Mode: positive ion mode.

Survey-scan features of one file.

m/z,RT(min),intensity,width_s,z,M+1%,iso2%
691.672,15.83,2.4e1,4,-,-,-
558.497,15.83,2.1e1,9,-,-,-
399.294,15.83,1.4e1,5,-,-,-
556.571,15.84,2.4e1,4,-,-,-
680.684,15.84,2.3e1,5,-,-,-
514.524,15.84,2.1e1,4,-,-,-
357.260,15.84,2.1e1,11,-,-,-
100.961,15.84,1.7e1,6,-,-,-
622.615,15.85,5.4e1,9,-,-,-
577.534,15.85,3.4e1,3,-,-,-
637.641,15.85,3.0e1,4,-,-,-
678.683,15.85,2.8e1,6,-,-,-
612.616,15.85,2.7e1,3,-,-,-
686.633,15.85,2.6e1,7,-,-,-
245.880,15.85,2.3e1,8,-,-,-
509.479,15.85,1.9e1,9,-,-,-
639.664,15.85,1.7e1,3,-,-,-
112.085,15.85,1.7e1,11,-,-,-
754.648,15.85,1.3e1,4,-,-,-
562.523,15.86,5.3e1,5,-,-,-
674.656,15.86,3.4e1,5,-,-,-
539.531,15.86,2.9e1,10,-,-,-
587.507,15.86,2.2e1,5,-,-,-
703.545,15.86,1.2e1,3,-,-,-
341.264,15.86,1.1e1,3,-,-,-
525.508,15.86,2.7e1,7,-,-,-
570.585,15.86,2.3e1,6,-,-,-
569.582,15.86,2.2e1,5,-,-,-
480.436,15.86,2.2e1,6,-,-,-
620.599,15.87,5.5e1,8,-,-,-
660.631,15.87,4.4e1,7,-,-,-
140.996,15.87,4.2e1,19,-,-,-
535.497,15.87,2.7e1,7,-,-,-
687.641,15.87,2.7e1,3,-,-,-
663.444,15.87,2.0e1,5,-,-,-
663.647,15.87,1.9e1,4,-,-,-
526.513,15.88,3.7e1,3,-,-,-
652.661,15.88,3.7e1,6,-,-,-
563.534,15.88,3.5e1,13,-,-,-
113.015,15.88,3.3e1,5,-,-,-
628.558,15.88,3.3e1,3,-,-,-
537.509,15.88,3.0e1,6,-,-,-
115.963,15.88,2.6e1,8,-,-,-
101.504,15.88,1.7e1,5,-,-,-
102.129,15.88,1.6e1,13,-,-,-
683.628,15.88,1.2e1,3,-,-,-
149.021,15.88,1.0e1,7,-,-,-
726.685,15.88,1.0e1,3,-,-,-
491.444,15.88,9.1e0,5,-,-,-
494.805,15.88,7.1e0,4,-,-,-
621.607,15.89,4.0e1,15,-,-,-
146.980,15.89,3.4e1,30,-,-,-
678.668,15.89,3.3e1,3,-,-,-
145.955,15.89,3.1e1,4,-,-,-
521.467,15.89,1.6e1,5,-,-,-
710.651,15.89,1.6e1,4,-,-,-
673.626,15.89,1.6e1,3,-,-,-
688.664,15.90,2.8e1,6,-,-,-
511.498,15.90,1.9e1,5,-,-,-
632.597,15.91,5.5e1,5,-,-,-
553.543,15.91,3.3e1,7,-,-,-
629.572,15.91,3.1e1,4,-,-,-
498.489,15.91,2.4e1,6,-,-,-
684.648,15.91,2.0e1,4,-,-,-
602.559,15.91,5.1e1,2,-,-,-
603.547,15.91,3.2e1,3,-,-,-
671.608,15.91,2.4e1,6,-,-,-
452.400,15.91,1.6e1,2,-,-,-
171.150,15.91,1.3e1,4,-,-,-
245.886,15.92,2.4e1,4,-,-,-
424.374,15.92,1.6e1,6,-,-,-
551.528,15.93,3.5e1,4,-,-,-
623.622,15.93,3.5e1,6,-,-,-
560.512,15.93,3.1e1,15,-,-,-
313.235,15.93,2.7e1,4,-,-,-
115.968,15.93,1.5e1,3,-,-,-
522.489,15.94,3.4e1,3,-,-,-
561.496,15.94,2.2e1,6,-,-,-
546.489,15.94,2.1e1,6,-,-,-
700.672,15.94,1.8e1,5,-,-,-
100.955,15.94,7.1e0,6,-,-,-
638.640,15.95,4.5e1,7,-,-,-
574.523,15.95,4.2e1,8,-,-,-
563.526,15.95,3.3e1,15,-,-,-
932.608,15.95,2.9e1,10,-,-,-
702.670,15.95,2.8e1,5,-,-,-
927.224,15.95,2.3e1,6,-,-,-
626.544,15.95,2.0e1,6,-,-,-
457.331,15.95,1.9e1,3,-,-,-
673.613,15.95,1.8e1,4,-,-,-
710.667,15.95,1.8e1,6,-,-,-
699.602,15.95,1.2e1,6,-,-,-
644.598,15.96,4.4e1,6,-,-,-
605.563,15.96,3.5e1,3,-,-,-
698.657,15.96,1.8e1,7,-,-,-
105.957,15.96,1.1e1,13,-,-,-
650.651,15.97,5.2e1,11,-,-,-
548.512,15.97,4.7e1,7,-,-,-
628.558,15.97,3.8e1,6,-,-,-
674.640,15.97,3.6e1,3,-,-,-
631.584,15.97,2.8e1,7,-,-,-
142.990,15.97,1.7e1,2,-,-,-
751.495,15.97,1.4e1,6,-,-,-
664.659,15.97,4.8e1,19,-,-,-
596.593,15.97,4.7e1,6,-,-,-
646.613,15.97,4.2e1,3,1,66,-
718.713,15.97,1.7e1,6,-,-,-
690.670,15.98,3.9e1,4,-,-,-
553.536,15.98,3.0e1,6,-,-,-
630.587,15.99,4.5e1,5,-,-,-
579.552,15.99,4.1e1,10,-,-,-
510.493,15.99,4.1e1,7,-,-,-
639.633,15.99,2.8e1,11,-,-,-
182.189,15.99,2.8e1,14,-,-,-
583.586,15.99,2.8e1,7,-,-,-
586.505,15.99,2.5e1,3,-,-,-
680.694,15.99,2.4e1,7,-,-,-
624.633,16.00,4.6e1,4,-,-,-
602.546,16.00,4.6e1,5,-,-,-
526.523,16.00,3.9e1,5,-,-,-
549.502,16.00,3.3e1,6,-,-,-
532.468,16.00,2.2e1,4,-,-,-
526.405,16.00,1.2e1,6,-,-,-
536.511,16.01,5.6e1,10,-,-,-
588.545,16.01,4.5e1,26,-,-,-
584.602,16.01,2.1e1,3,-,-,-
684.639,16.01,1.9e1,4,-,-,-
453.792,16.01,1.9e1,5,-,-,-
105.951,16.01,1.4e1,8,-,-,-
250.183,16.01,1.2e1,5,-,-,-
540.546,16.02,5.1e1,7,-,-,-
650.632,16.02,4.8e1,4,-,-,-
630.579,16.02,4.2e1,5,-,-,-
633.596,16.02,3.3e1,6,-,-,-
615.552,16.02,3.1e1,11,-,-,-
686.667,16.02,2.8e1,4,-,-,-
559.487,16.02,2.4e1,6,-,-,-
142.992,16.02,2.0e1,8,-,-,-
424.362,16.02,1.9e1,3,-,-,-
715.184,16.02,1.7e1,7,-,-,-
595.577,16.02,3.9e1,8,-,-,-
647.627,16.02,3.7e1,10,-,-,-
512.505,16.02,3.7e1,15,-,-,-
285.299,16.02,3.4e1,4,-,-,-
583.600,16.02,2.0e1,4,-,-,-
629.583,16.02,2.0e1,5,-,-,-
575.396,16.02,1.3e1,7,-,-,-
486.481,16.02,8.1e0,3,-,-,-
604.569,16.03,5.4e1,5,-,-,-
660.623,16.03,4.9e1,9,-,-,-
644.606,16.03,4.5e1,3,-,-,-
112.517,16.03,2.4e1,10,-,-,-
927.210,16.03,2.2e1,10,-,-,-
528.530,16.03,2.0e1,5,-,-,-
115.962,16.03,1.4e1,6,-,-,-
600.405,16.04,5.1e1,4,-,-,-
603.546,16.04,4.1e1,6,-,-,-
607.594,16.04,3.9e1,6,-,-,-
136.024,16.04,1.5e1,11,-,-,-
644.590,16.05,3.8e1,5,-,-,-
599.398,16.05,2.9e1,5,-,-,-
556.580,16.05,2.3e1,11,-,-,-
555.568,16.05,2.3e1,4,-,-,-
535.486,16.05,2.3e1,5,-,-,-
441.326,16.05,2.3e1,5,-,-,-
703.679,16.05,1.7e1,7,-,-,-
701.673,16.05,1.6e1,4,-,-,-
102.078,16.05,1.3e1,5,-,-,-
540.535,16.06,5.0e1,8,-,-,-
385.298,16.06,3.1e1,4,-,-,-
716.684,16.06,3.0e1,10,-,-,-
520.486,16.06,2.9e1,8,-,-,-
506.465,16.06,2.4e1,10,-,-,-
744.729,16.06,1.5e1,6,-,-,-
138.979,16.06,1.2e1,6,-,-,-
481.294,16.06,1.2e1,7,-,-,-
562.523,16.07,5.0e1,4,-,-,-
637.617,16.07,4.3e1,5,-,-,-
243.884,16.07,3.6e1,3,-,-,-
674.641,16.07,3.5e1,5,-,-,-
639.657,16.07,2.3e1,4,-,-,-
484.374,16.07,1.6e1,3,-,-,-
524.508,16.08,4.7e1,3,-,-,-
609.603,16.08,4.3e1,5,-,-,-
612.615,16.08,3.0e1,5,-,-,-
569.571,16.08,2.9e1,4,-,-,-
525.510,16.08,2.6e1,6,-,-,-
470.459,16.08,1.9e1,3,-,-,-
424.369,16.08,1.9e1,3,-,-,-
602.561,16.08,5.0e1,5,-,-,-
146.984,16.08,3.9e1,13,-,-,-
526.535,16.08,3.5e1,4,-,-,-
537.505,16.08,3.3e1,5,-,-,-
589.537,16.08,3.1e1,6,-,-,-
551.521,16.08,2.8e1,4,-,-,-
657.598,16.08,2.3e1,5,-,-,-
700.667,16.09,2.9e1,6,-,-,-
182.961,16.09,2.6e1,14,-,-,-
102.127,16.09,1.7e1,7,-,-,-
660.633,16.10,4.6e1,11,1,63,-
